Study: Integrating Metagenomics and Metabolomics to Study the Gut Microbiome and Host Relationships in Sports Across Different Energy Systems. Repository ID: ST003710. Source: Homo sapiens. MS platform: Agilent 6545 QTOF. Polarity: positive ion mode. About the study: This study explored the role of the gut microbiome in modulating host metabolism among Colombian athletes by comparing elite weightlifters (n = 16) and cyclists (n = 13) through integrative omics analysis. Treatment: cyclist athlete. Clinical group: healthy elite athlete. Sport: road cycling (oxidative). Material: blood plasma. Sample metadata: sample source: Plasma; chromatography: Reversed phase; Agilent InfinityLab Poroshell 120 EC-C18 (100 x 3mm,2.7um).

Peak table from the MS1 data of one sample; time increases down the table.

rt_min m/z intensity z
16.40 642.630 5.1e3 1
16.40 1096.793 2.8e3 -
16.40 85.101 1.9e3 -
16.40 675.512 1.8e3 -
16.40 748.617 1.8e3 -
16.41 270.334 1.6e3 -
16.41 920.471 1.6e3 -
16.43 372.294 3.3e3 -
16.43 754.573 2.5e3 1
16.43 763.681 1.9e3 -
16.45 436.364 6.4e3 -
16.45 850.252 4.1e3 -
16.45 851.252 3.6e3 1
16.45 1052.770 2.9e3 -
16.45 949.469 1.9e3 -
16.46 728.577 4.5e3 -
16.48 1008.742 3.4e3 -
16.48 767.614 2.1e3 -
16.48 897.455 2.0e3 -
16.49 613.165 5.5e3 -
16.49 523.437 4.8e3 -
16.49 723.510 4.4e3 -
16.49 736.576 2.1e3 -
16.51 496.420 4.2e3 -
16.51 797.650 3.0e3 -
16.51 590.451 2.4e3 -
16.51 830.694 1.7e3 -
16.51 594.481 1.6e3 -
16.51 832.704 1.6e3 -
16.51 846.630 1.5e3 -
16.51 184.111 1.5e3 -
16.51 815.582 1.4e3 -
16.53 577.484 6.6e3 1
16.53 566.571 5.7e3 -
16.53 267.269 5.4e3 -
16.53 964.715 5.3e3 -
16.53 491.375 4.5e3 2
16.53 587.549 3.8e3 -
16.53 441.299 3.6e3 -
16.53 97.101 2.6e3 -
16.53 800.579 2.4e3 -
16.53 870.652 2.1e3 -
16.53 669.495 2.1e3 -
16.53 561.489 2.1e3 -
16.53 519.405 2.1e3 -
16.53 321.316 1.9e3 -
16.53 155.071 1.8e3 -
16.53 682.509 1.7e3 -
16.53 821.531 1.6e3 -
16.54 798.632 3.6e3 -
16.54 121.028 2.6e3 -
16.54 992.739 2.5e3 1
16.54 850.557 2.2e3 -
16.54 340.393 2.2e3 -
16.54 85.101 2.1e3 -
16.54 135.118 1.7e3 -
16.54 722.536 1.6e3 -
16.54 751.615 1.5e3 -
16.56 547.520 4.1e3 1
16.56 816.638 2.2e3 1
16.56 256.300 1.8e3 -
16.56 876.572 1.8e3 -
16.56 402.358 1.6e3 -
16.58 920.690 5.1e3 -
16.58 800.665 2.4e3 -
16.58 689.200 2.1e3 -
16.58 894.667 2.1e3 -
16.58 895.339 1.6e3 -
16.59 774.596 6.8e3 1
16.59 563.429 5.9e3 -
16.59 540.447 5.5e3 1
16.59 505.427 3.7e3 -
16.59 743.610 3.1e3 -
16.59 774.639 2.9e3 -
16.59 741.556 2.2e3 -
16.59 595.493 1.6e3 -
16.61 210.185 3.5e3 -
16.61 804.601 2.9e3 -
16.61 687.248 1.8e3 -
16.61 825.484 1.6e3 -
16.61 587.457 1.6e3 -
16.63 429.089 7.0e3 1
16.63 876.664 6.3e3 1
16.63 776.579 5.7e3 1
16.63 304.228 3.6e3 -
16.63 357.069 3.0e3 -
16.63 373.099 2.9e3 -
16.64 553.391 4.4e3 1
16.64 447.346 2.1e3 -
16.66 425.307 5.5e3 -
16.66 614.164 3.9e3 -
16.66 829.602 2.6e3 -
16.66 826.666 1.7e3 -
16.66 550.630 1.6e3 -
16.66 968.714 1.5e3 -
16.68 338.378 4.7e3 -
16.68 281.212 2.0e3 -
16.68 700.530 1.9e3 -
16.68 846.638 1.8e3 -
16.68 127.148 1.7e3 -
16.68 149.058 1.6e3 -
16.68 794.724 1.5e3 3
16.69 584.475 4.9e3 1
16.69 826.625 3.3e3 1
16.69 636.593 2.8e3 -
16.69 420.320 2.8e3 -
16.69 693.627 2.4e3 -
16.69 898.610 1.7e3 -
16.71 425.363 5.0e3 -
16.71 71.086 3.9e3 -
16.71 692.620 3.4e3 -
16.71 155.070 3.1e3 -
16.71 628.375 2.3e3 -
16.71 121.072 2.1e3 -
16.71 573.451 2.0e3 -
16.73 751.570 5.5e3 -
16.73 454.374 2.9e3 -
16.73 714.214 2.7e3 1
16.73 75.945 2.0e3 -
16.73 813.727 1.6e3 -
16.73 831.631 1.4e3 -
16.74 299.351 6.4e3 -
16.74 688.201 6.1e3 -
16.74 834.254 4.7e3 -
16.74 628.502 3.7e3 -
16.74 673.187 3.4e3 -
16.74 749.535 2.7e3 -
16.74 816.627 2.7e3 -
16.74 321.316 2.3e3 -
16.74 805.594 2.0e3 -
16.74 910.015 2.0e3 -
16.74 441.299 1.7e3 -
16.74 802.615 1.6e3 -
16.74 920.469 1.6e3 -
16.76 818.512 2.7e3 -
16.76 135.117 2.3e3 -
16.76 766.692 1.7e3 -
16.76 796.706 1.6e3 -
16.78 672.528 3.5e3 -
16.78 150.027 2.7e3 -
16.78 823.603 2.0e3 -
16.78 212.238 2.0e3 -
16.78 922.471 1.9e3 -
16.78 857.718 1.8e3 -
16.79 802.592 3.0e3 1
16.79 814.574 2.9e3 1
16.79 567.418 2.4e3 -
16.79 369.429 2.1e3 -
16.79 953.709 1.9e3 -
16.79 773.663 1.9e3 -
16.79 816.640 1.6e3 -
16.79 285.334 1.5e3 -
16.81 591.460 4.1e3 -
16.81 716.556 3.3e3 -
16.81 608.394 2.7e3 -
16.81 585.430 2.3e3 -
16.81 651.145 2.3e3 -
16.83 999.290 6.9e3 -
16.83 488.396 3.6e3 -
16.83 327.254 2.8e3 -
16.83 773.653 2.6e3 -
16.83 775.254 2.3e3 -
16.83 824.644 2.2e3 -
16.83 102.091 2.2e3 -
16.83 968.719 1.8e3 -
16.83 879.704 1.5e3 -
16.84 666.465 4.9e3 -
16.84 858.651 3.2e3 -
16.84 802.667 2.2e3 -
16.84 903.465 2.1e3 -
16.84 503.410 1.8e3 -
16.84 992.744 1.8e3 -
16.86 686.440 5.1e3 -
16.86 701.411 3.5e3 -
16.86 822.597 3.4e3 -
16.86 717.559 2.2e3 -
16.86 699.596 1.5e3 -
16.87 998.290 6.8e3 -
16.87 654.604 5.7e3 1
16.87 836.255 3.7e3 1
16.87 904.477 2.2e3 -
16.87 750.608 1.7e3 -
16.87 817.630 1.6e3 -
16.89 854.701 5.8e3 -
16.89 840.486 4.1e3 -
16.89 743.607 3.5e3 -
16.89 89.060 3.2e3 -
16.89 719.538 2.3e3 -
16.89 341.018 2.0e3 -
16.89 587.453 2.0e3 -
16.89 1003.278 2.0e3 -
16.89 794.510 1.8e3 -
16.91 607.392 4.6e3 -
16.91 815.630 4.3e3 -
16.91 897.455 2.8e3 -
16.91 902.463 2.7e3 -
16.91 233.154 2.4e3 -
16.91 753.588 2.1e3 -
16.91 283.264 2.1e3 -
16.91 830.695 1.9e3 -
16.91 694.498 1.8e3 -
16.91 373.099 1.8e3 -
16.91 812.759 1.7e3 -
16.91 431.086 1.7e3 -
16.92 747.575 7.3e3 -
16.92 1000.289 6.7e3 1
16.92 948.469 4.9e3 -
16.92 764.596 4.7e3 -
16.92 709.517 4.2e3 -
16.92 835.255 3.8e3 -
16.92 671.469 3.2e3 1
16.92 909.345 2.9e3 -
16.92 910.516 2.6e3 -
16.92 800.602 2.2e3 -
16.92 835.660 2.1e3 -
16.92 860.609 1.8e3 -
16.92 954.040 1.8e3 -
16.92 769.718 1.6e3 -
16.94 858.497 6.9e3 1
16.94 547.403 3.4e3 -
16.94 824.619 2.6e3 -
16.94 1046.788 2.1e3 -
16.94 702.413 2.1e3 -
16.94 826.668 1.9e3 -
16.94 227.202 1.6e3 -
16.96 284.332 6.3e3 -
16.96 584.428 3.1e3 -
16.96 841.488 3.0e3 -
16.96 434.361 2.2e3 -
16.96 775.555 1.8e3 -
16.97 929.264 2.9e3 -
16.97 861.512 2.8e3 -
16.97 1008.793 2.6e3 1
16.97 898.464 2.6e3 -
16.97 740.558 2.3e3 -
16.97 749.536 2.2e3 -
16.97 121.029 2.0e3 -
16.99 463.401 6.1e3 -
16.99 586.452 4.5e3 -
16.99 547.437 4.4e3 -
16.99 333.335 4.2e3 -
16.99 747.606 3.6e3 -
16.99 1002.286 2.6e3 -
16.99 774.648 2.3e3 -
16.99 435.360 2.2e3 -
16.99 794.723 2.0e3 -
16.99 878.477 2.0e3 -
16.99 933.511 2.0e3 -
16.99 749.584 1.7e3 -
17.01 98.984 6.0e3 -
17.01 456.348 5.1e3 -
17.01 688.502 3.5e3 -
17.01 738.572 3.1e3 1
17.01 857.587 3.0e3 -
17.01 950.478 2.5e3 -
17.01 868.517 2.3e3 -
17.01 838.220 2.2e3 -
17.01 965.771 2.1e3 -
17.01 800.667 2.1e3 -
17.01 736.575 2.0e3 -
17.01 852.682 1.9e3 -
17.01 1047.264 1.8e3 -
17.01 659.408 1.6e3 -
17.01 809.742 1.4e3 -
17.02 928.266 4.4e3 -
17.02 886.526 3.6e3 1
17.02 778.571 3.1e3 -
17.02 924.483 2.8e3 -
17.02 399.250 2.6e3 -
17.04 177.055 7.4e3 -
17.04 305.304 5.6e3 -
17.04 431.353 5.2e3 -
17.04 107.049 3.6e3 -
17.04 429.374 3.4e3 -
17.04 541.367 3.0e3 -
17.04 910.014 2.8e3 -
17.04 895.005 2.7e3 -
17.04 416.389 2.6e3 -
17.04 458.348 2.4e3 -
17.04 549.449 2.3e3 -
17.04 880.715 2.0e3 -
17.04 968.716 2.0e3 -
17.06 884.609 4.2e3 -
17.06 163.112 2.8e3 -
17.06 391.357 2.7e3 -
17.06 728.526 2.2e3 -
17.06 983.057 2.0e3 -
17.06 898.610 1.8e3 -
17.07 559.472 6.3e3 1
17.07 614.181 3.9e3 -
17.07 633.451 3.8e3 -
17.07 184.087 3.7e3 -
17.07 221.085 3.1e3 -
17.07 741.558 2.9e3 -
17.07 822.756 2.8e3 -
17.07 694.548 2.7e3 -
17.07 578.127 2.4e3 -
17.07 1024.747 2.0e3 -
17.07 631.484 1.7e3 -
17.09 149.059 3.0e3 -
17.09 357.068 2.8e3 -
17.09 774.253 2.7e3 -
17.09 1046.765 1.9e3 -
17.11 300.176 7.2e3 -
17.11 667.186 6.6e3 -
17.11 1068.704 6.2e3 1
17.11 605.237 5.4e3 -
17.11 1064.671 4.6e3 -
17.11 623.228 3.9e3 -
17.11 606.244 3.5e3 -
17.11 619.196 3.5e3 -
17.11 1094.717 3.2e3 -
17.11 721.586 2.1e3 -
17.12 645.255 3.0e3 -
17.12 177.112 2.2e3 -
17.14 688.187 3.8e3 -
17.14 489.416 3.4e3 -
17.14 577.127 3.3e3 -
17.14 797.654 3.2e3 -
17.14 741.646 2.2e3 -
17.14 415.036 2.0e3 -
17.14 297.083 1.8e3 -
17.16 445.389 6.7e3 -
17.16 462.416 6.7e3 -
17.16 748.578 3.5e3 -
17.16 279.094 2.7e3 -
17.16 778.691 2.2e3 -
17.17 419.316 6.6e3 -
17.17 691.567 6.4e3 -
17.17 553.484 5.6e3 -
17.17 523.437 5.5e3 -
17.17 505.426 5.0e3 -
17.17 401.363 5.0e3 -
17.17 831.571 4.9e3 -
17.17 822.603 4.1e3 1
17.17 696.615 3.5e3 -
17.17 850.562 3.0e3 -
17.17 149.036 3.0e3 -
17.17 467.373 3.0e3 -
17.17 878.701 2.7e3 -
17.17 728.524 2.6e3 -
17.17 774.633 2.5e3 -
17.17 383.331 2.5e3 -
17.17 844.526 2.3e3 -
17.17 850.786 2.1e3 -
17.17 764.675 1.7e3 -
17.17 817.626 1.7e3 -
17.17 752.672 1.7e3 -
17.17 790.686 1.6e3 -
17.17 599.463 1.6e3 -
17.19 888.803 5.6e3 1
17.19 557.457 5.4e3 -
17.19 814.574 5.2e3 1
17.19 597.450 4.9e3 -
17.19 822.635 4.0e3 -
17.19 752.522 3.7e3 -
17.19 900.803 3.4e3 1
17.19 626.217 3.4e3 -
17.19 826.554 3.3e3 -
17.19 859.605 3.2e3 1
17.19 712.609 3.1e3 -
17.19 753.576 3.1e3 -
17.19 862.787 3.1e3 -
17.19 924.690 3.0e3 -
17.19 740.552 3.0e3 -
17.19 740.640 3.0e3 -
17.19 716.559 2.9e3 -
17.19 695.512 2.5e3 -
17.19 627.218 2.5e3 -
17.19 868.515 2.3e3 -
17.19 402.359 2.3e3 -
17.19 835.659 2.2e3 -
17.19 841.488 2.2e3 -
17.19 818.510 2.2e3 -
17.19 928.477 2.0e3 -
17.19 830.614 2.0e3 -
17.19 794.723 1.9e3 -
17.19 876.564 1.8e3 -
17.19 874.787 1.7e3 -
17.20 537.537 6.4e3 -
17.20 797.613 5.9e3 -
17.20 327.382 3.5e3 -
17.20 754.573 3.1e3 -
17.20 298.381 2.5e3 -
17.20 897.456 2.4e3 -
17.20 802.667 2.3e3 -
17.20 736.575 1.9e3 -
17.20 728.630 1.8e3 -
17.22 976.495 2.6e3 1
17.22 924.482 2.5e3 -
17.22 933.512 2.0e3 -
17.22 983.392 2.0e3 -
17.22 563.497 1.7e3 -
17.22 1024.749 1.7e3 -
17.24 563.468 7.4e3 -
17.24 586.453 4.4e3 -
17.24 228.269 3.0e3 -
17.24 445.369 2.9e3 -
17.24 950.480 2.8e3 -
17.24 850.608 2.2e3 -
